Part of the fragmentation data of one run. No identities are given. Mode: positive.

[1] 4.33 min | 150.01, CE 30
84.9605:100 122.0197:43 102.9708:31 120.9811:16 99.0039:16 125.9615:10 105.0038:6 56.9657:5 132.0040:4 132.9986:4 107.9507:4 97.0083:4 138.9915:3 123.0140:3 85.9639:3 89.9403:3 130.9666:2 86.9567:2 90.9038:2 72.9378:1 128.0198:1 71.9300:1

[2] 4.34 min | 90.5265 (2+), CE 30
56.9658:100 76.5160:50 67.5107:30 88.0240:16 85.5211:10 79.0186:8 58.5054:4 72.9379:4 60.9585:3 74.9761:2 97.0291:2 88.5252:1 78.5124:1 72.0816:1

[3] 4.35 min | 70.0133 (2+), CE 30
56.9657:100 76.5160:32 67.5107:31 135.7164:7

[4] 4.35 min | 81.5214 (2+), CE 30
56.9658:100 76.5160:41 60.9585:25 67.5107:24 78.5127:12 53.0395:11 69.5077:4 97.0083:4 84.9604:3 85.5211:3 88.0241:2 126.5212:2 78.8074:2 78.5335:2

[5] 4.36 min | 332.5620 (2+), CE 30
123.0557:100 136.0619:78 97.0290:15 348.0689:7 124.0595:7 428.0374:3 308.9003:2 232.0837:2 105.0655:2 139.1120:2 156.7601:2 129.4828:2 252.1508:2 91.6598:2 76.2010:1 78.8175:1 107.0892:1 52.8069:1

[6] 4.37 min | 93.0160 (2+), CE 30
56.9657:100 60.9585:39 84.9604:39 95.0498:19 78.5124:15 67.5107:11 76.5158:8 69.5076:8 91.0108:7 102.9711:7 100.0164:5 120.9813:5 58.0296:4 146.6949:4 148.4188:3 66.6035:3 153.7745:3

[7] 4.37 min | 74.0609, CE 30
74.0608:100 56.9657:55 57.0344:35 56.0505:22 58.0296:6 62.8491:2 62.8459:2 70.6442:2

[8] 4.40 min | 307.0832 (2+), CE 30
84.0450:100 130.0501:58 231.0443:26 177.0324:21 179.0486:18 76.0399:7 235.0212:7 85.0486:6 317.3831:6 243.0417:6 136.0622:6 265.0316:5 88.1336:5 288.9286:5 83.3482:5 117.6736:5 179.4114:5 162.7414:5 111.3886:5 241.3235:5 51.0201:5 55.7454:5

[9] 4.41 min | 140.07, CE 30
116.9666:100 140.0684:81 74.0971:47 84.9605:34 80.9458:14 117.9664:8 114.0892:8 102.9707:6 98.9559:5 115.9707:5 120.9811:2 134.9766:2 56.9657:2 75.1005:2

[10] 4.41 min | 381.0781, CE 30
99.1329:100 59.5823:97 60.5244:95 106.7179:94

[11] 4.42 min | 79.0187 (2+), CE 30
56.9658:100 76.5159:41 67.5107:23 85.5211:8 88.0238:4 58.5054:3 79.0186:2 74.9763:2 77.0179:1 97.0084:1 61.0406:1

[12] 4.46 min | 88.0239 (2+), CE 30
56.9657:100 76.5159:41 67.5106:25 88.0239:15 85.5210:11 79.0185:7 70.0658:5 97.0291:2 60.0452:2 58.5056:2 74.9760:2 72.0815:2 77.0175:2 71.0136:2

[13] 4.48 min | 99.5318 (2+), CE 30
97.0081:100 56.9657:90 76.5158:50 88.0238:50 67.5106:25 79.0185:21 78.9978:17 72.0450:15 85.5209:15 71.0499:10 116.9948:9 97.0290:8 57.0455:6 60.9873:5 83.0135:5 58.5054:5 117.0145:4 55.0187:4 55.0550:3 71.0612:3 58.0295:2 83.0862:2

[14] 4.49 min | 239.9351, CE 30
188.9249:100 211.9405:84 84.9603:26 193.9307:25

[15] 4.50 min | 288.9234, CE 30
90.9774:100 114.2377:11 114.5998:9 165.9168:9 64.4447:9 88.7180:9

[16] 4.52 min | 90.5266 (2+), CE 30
56.9658:100 76.5160:50 67.5107:27 88.0239:16 85.5211:12 79.0186:8 72.9380:4 58.5056:3 60.9586:3 97.0293:2 74.9763:2 56.0029:1 84.9604:1 78.5128:1 72.0817:1

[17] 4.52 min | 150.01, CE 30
84.9606:100 122.0197:45 102.9711:29 120.9814:16 99.0039:13 125.9616:9 105.0039:8 123.0145:5 56.9658:4 90.9044:4 132.0039:4 138.9921:3 85.9640:3 107.9512:3 132.9982:3 97.0084:2 128.0197:2 86.9564:1 130.9673:1

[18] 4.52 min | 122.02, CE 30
84.9605:100 102.9711:29 122.0196:26 105.0039:11 56.9658:10 97.0084:6 85.9638:3 86.9937:2 79.0550:1 99.0039:1 86.9567:1 80.0501:1 95.0500:1

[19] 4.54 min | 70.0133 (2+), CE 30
56.9656:100 76.5159:36 67.5108:15 62.5650:7 59.8074:7 101.3642:6 53.5638:6

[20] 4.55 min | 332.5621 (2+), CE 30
123.0555:100 136.0620:82 97.0291:17 106.0289:4 302.5000:3 348.0685:3 200.9454:3 308.9015:3 70.1937:3 56.8714:3 82.7515:3 192.1795:3 100.4882:3 78.5130:3 129.0086:3

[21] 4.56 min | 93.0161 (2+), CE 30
56.9657:100 84.9603:46 60.9585:42 78.5123:27 95.0497:14 91.0108:8 69.5077:8 102.9710:7 76.5157:7 57.0344:4 90.0203:4 66.9790:4 150.3082:4 76.1778:4 107.4837:4 123.4829:3

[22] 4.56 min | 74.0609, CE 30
74.0608:100 56.9658:58 57.0344:29 56.0504:15 58.0296:6 64.3555:3 55.4953:3 53.7556:2

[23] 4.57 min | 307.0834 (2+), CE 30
84.0451:100 130.0502:71 177.0325:26 231.0435:24 76.0400:15 114.5930:13 489.9277:13

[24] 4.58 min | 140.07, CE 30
116.9668:100 140.0687:80 74.0973:40 84.9607:30 80.9459:14 102.9710:8 114.0894:8 117.9669:7 98.9564:6 115.9708:4 120.9814:4 75.1007:2 134.9774:2 56.9657:1

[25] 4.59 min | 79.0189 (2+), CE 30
56.9657:100 76.5159:40 67.5106:28 85.5210:6 58.5054:3 88.0240:3 74.9760:2 79.0184:2 77.0174:1

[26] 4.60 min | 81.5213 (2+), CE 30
56.9658:100 76.5159:40 67.5107:27 60.9585:23 78.5125:14 53.0394:13 85.5213:5 84.9604:5 69.5074:4 127.9749:3 50.9456:3 66.9872:2

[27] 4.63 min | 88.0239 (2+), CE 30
56.9658:100 76.5159:44 67.5107:25 88.0239:16 85.5211:13 79.0186:7 70.0659:6 58.5055:3 60.0452:2 97.0290:2 72.0816:2 71.0134:2 74.9760:2

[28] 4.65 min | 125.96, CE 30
84.9605:100 99.0038:87 109.0289:50 97.0083:46 125.9614:29 102.9710:27 81.0344:19 120.9812:14 107.9511:11 56.9658:11 89.9405:8 117.0142:5 69.0343:5 88.9533:5 71.9302:4 78.9979:4 90.9039:3 53.0394:3 81.0708:2 97.0290:2 107.0015:2 80.9934:2

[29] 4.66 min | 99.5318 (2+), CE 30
56.9657:100 97.0083:96 88.0239:59 76.5160:47 67.5107:24 79.0187:21 85.5212:19 78.9980:18 72.0451:17 71.0500:13 116.9952:8 97.0292:8 83.0135:6 60.9873:5 55.0187:5 57.0456:5 58.0296:4 117.0142:3 71.0611:2 58.5055:2 80.9937:2 69.0344:2

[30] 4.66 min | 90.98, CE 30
56.9658:100 88.0239:12 79.0186:10 72.9378:4 74.9762:3 60.9585:1 77.0178:1

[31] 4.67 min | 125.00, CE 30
84.9605:100 97.0083:52 102.9708:28 88.9533:13 120.9812:13 107.9508:12 56.9657:10 89.9403:7 71.9300:5 107.0014:5 97.0291:4 78.9980:4 106.9636:3 125.0032:2 84.0453:2 108.0448:2 69.0344:1 106.0044:1

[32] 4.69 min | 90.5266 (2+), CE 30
56.9658:100 76.5159:50 67.5107:25 88.0239:18 85.5211:10 79.0186:8 72.9378:4 58.5056:3 97.0289:2 60.9586:2 74.9762:2 77.0175:2 88.5257:1 108.9586:1

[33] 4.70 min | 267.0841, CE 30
244.8852:100 234.9019:97 84.9605:54 210.9208:52 238.9153:45 220.9054:34 229.9874:32 62.9560:29 248.8194:24 81.9498:24

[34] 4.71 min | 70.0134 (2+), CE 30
56.9657:100 76.5159:45 67.5107:25 85.5214:9 58.4174:7 135.4073:7 81.9461:6 58.4960:6

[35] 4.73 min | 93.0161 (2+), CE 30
56.9658:100 84.9604:43 60.9585:34 78.5124:19 95.0497:16 69.5078:15 76.5159:14 67.5108:6 102.9703:6 105.0452:4 68.4511:4 75.8738:3 66.0800:3 84.1943:3 176.7967:3

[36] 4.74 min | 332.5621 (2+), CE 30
123.0556:100 136.0619:90 97.0292:11 186.8075:7 233.4029:7 493.9251:7 110.9683:7 566.2194:6 63.7016:6 237.5257:6 75.9621:6 68.8734:6 60.3449:5 88.6267:5

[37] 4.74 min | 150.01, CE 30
84.9604:100 122.0195:38 102.9707:25 99.0038:14 120.9812:13 125.9614:7 105.0038:5 56.9657:4 132.0037:4 132.9986:4 123.0141:4 85.9638:3 130.9666:3 89.9405:3 138.9914:3 90.9040:2 97.0082:2 107.9511:2 128.0197:1 86.9567:1

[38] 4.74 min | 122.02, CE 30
84.9604:100 102.9710:31 122.0195:26 105.0038:11 56.9658:10 97.0083:6 85.9638:3 86.9935:2 79.0552:2 86.9566:1 99.0039:1 86.9645:1 95.0500:1

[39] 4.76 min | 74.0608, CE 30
74.0607:100 56.9657:44 57.0344:21 56.0503:18 58.0297:4 66.4122:3 57.0705:3

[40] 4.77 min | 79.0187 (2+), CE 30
56.9658:100 76.5159:43 67.5106:24 85.5211:9 88.0238:5 74.9760:2 58.5056:2 79.0186:2 77.0177:1

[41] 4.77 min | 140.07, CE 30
116.9666:100 140.0685:76 74.0973:43 84.9605:32 80.9460:14 102.9711:9 114.0896:7 117.9664:7 98.9562:5 115.9706:3 120.9812:2

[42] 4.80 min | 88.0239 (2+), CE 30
56.9656:100 76.5157:48 67.5105:26 88.0237:15 85.5209:11 70.0658:8 79.0184:6 58.5054:3 72.0814:2 74.9761:2 97.0290:2 60.0451:2

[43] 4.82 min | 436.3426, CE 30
149.0235:100 170.9035:62 321.3453:60 171.9508:58 90.0047:55 337.7140:54 89.9989:50 67.9195:49

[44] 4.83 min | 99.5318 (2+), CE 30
97.0083:100 56.9657:86 88.0240:50 76.5160:45 67.5107:25 79.0187:24 85.5212:15 78.9979:14 72.0451:13 97.0291:9 71.0500:8 83.0135:8 116.9947:7 60.9873:5 117.0141:4 57.0455:4 55.0188:4 70.0131:4 82.0298:2 58.5054:2 80.9933:2 53.0394:2

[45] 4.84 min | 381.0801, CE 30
205.6292:100 360.5824:89 73.3008:87 241.9866:86 71.6942:83 65.9700:73

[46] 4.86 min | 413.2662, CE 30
308.0726:100 253.1521:78 79.8104:74 127.3269:73 57.7981:72 103.8435:72 102.7401:71 188.5890:69

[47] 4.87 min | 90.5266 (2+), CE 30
56.9658:100 76.5160:49 67.5107:27 88.0240:16 85.5212:11 79.0187:7 72.9378:4 58.5055:3 97.0291:2 60.9586:2 74.9761:2 68.0126:1 77.0180:1 72.0817:1

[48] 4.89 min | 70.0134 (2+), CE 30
56.9657:100 76.5160:47 67.5107:20 102.5591:6 63.0744:6 87.2695:6

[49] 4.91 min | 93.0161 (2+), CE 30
56.9656:100 84.9603:36 60.9585:28 78.5126:28 95.0497:15 102.9711:9 69.5074:8 120.9816:6 67.5106:6 76.5162:6 91.0111:5 119.3953:5 105.0455:4 53.9726:4 115.3105:4 125.3721:4 107.1976:3

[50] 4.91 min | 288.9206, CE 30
90.9774:100 78.0599:9 222.1966:9 287.0010:8

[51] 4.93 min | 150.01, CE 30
84.9603:100 122.0194:41 102.9706:28 120.9810:15 99.0037:13 125.9613:7 105.0038:5 138.9920:4 123.0138:4 56.9656:4 132.0030:3 90.9037:3 97.0081:3 85.9637:3 132.9979:3 107.9507:2 89.9402:2 130.9662:2

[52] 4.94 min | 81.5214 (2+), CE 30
56.9657:100 76.5159:32 60.9586:25 67.5107:19 78.5126:13 69.5077:13 85.5212:10 53.0396:4 84.9601:4 79.0550:3 160.1146:3 97.0088:2 94.6247:2 66.6743:2

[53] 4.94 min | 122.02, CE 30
84.9604:100 102.9710:29 122.0195:24 56.9657:13 88.0239:12 105.0038:11 79.0186:10 97.0083:5 85.9638:2 86.9935:2 86.9566:2 95.0499:1 79.0549:1 99.0041:1 70.0133:1 71.9526:1

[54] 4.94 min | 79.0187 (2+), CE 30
56.9658:100 76.5160:46 67.5107:25 85.5211:9 88.0240:5 58.5054:2 79.0187:2 74.9760:2 97.0082:1

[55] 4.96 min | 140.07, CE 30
116.9667:100 140.0685:79 74.0972:49 84.9606:34 80.9458:15 114.0893:10 102.9707:8 117.9669:8 98.9561:6 115.9708:4 120.9813:3 134.9773:3 75.1006:2 111.9686:1

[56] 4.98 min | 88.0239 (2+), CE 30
56.9658:100 76.5159:47 67.5106:25 88.0239:15 85.5211:11 79.0186:7 70.0658:7 74.9761:3 58.5056:2 72.0815:2 60.0454:2 97.0292:2

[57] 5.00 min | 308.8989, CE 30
308.8999:100 216.1754:57 79.1737:43 110.6748:43 96.8223:42 114.1485:40 82.5274:38

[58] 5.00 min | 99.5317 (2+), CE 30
56.9657:100 97.0083:95 76.5160:52 88.0239:48 67.5107:25 79.0186:23 78.9978:16 85.5211:13 72.0451:13 71.0500:10 97.0289:10 116.9950:8 83.0135:7 57.0456:5 58.5054:5 60.9873:5 71.0610:5 55.0187:2 82.0293:2 80.9933:2 70.0134:2 54.0346:2

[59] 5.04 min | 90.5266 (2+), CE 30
56.9657:100 76.5158:47 67.5105:26 88.0238:14 85.5209:10 79.0184:5 72.9378:4 58.5053:3 74.9759:2 97.0289:2 60.9584:2 78.5125:1

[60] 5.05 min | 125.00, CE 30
84.9604:100 97.0082:52 102.9706:28 107.9506:13 88.9531:12 120.9811:12 56.9655:8 89.9404:8 71.9299:5 97.0289:4 106.9639:4 78.9978:3 107.0013:3 84.0452:2 125.0027:2 96.0448:1 79.0185:1

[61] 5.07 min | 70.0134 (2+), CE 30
56.9657:100 76.5160:31 67.5105:15 62.6503:8 128.5120:7 81.7169:7 55.1621:7 128.6052:7 52.6831:6

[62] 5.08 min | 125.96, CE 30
84.9605:100 99.0039:89 109.0290:46 97.0084:45 125.9615:29 102.9708:27 81.0343:20 120.9813:15 107.9508:10 56.9658:10 89.9406:8 88.9533:6 117.0143:5 69.0344:4 71.9302:4 53.0394:3 90.9041:3 78.9980:3 97.0290:3 71.0500:2 84.0451:2 80.9937:2

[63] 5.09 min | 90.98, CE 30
56.9658:100 88.0240:11 79.0186:8 72.9379:4 74.9761:3 68.0126:2 77.0178:2 60.9587:2

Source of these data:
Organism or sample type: Zea mays
Acquired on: Thermo Q Exactive Orbitrap
Run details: treatment: control temperature (normal day / normal night); method: positive mode; time: 16 days after pollination; material: Maize kernel; chromatography: Reversed phase; ACE Excel 2 C18-PFP (100 x 2.1mm, 2um)
Dataset: 2014 Biotron Experiment Metabolites
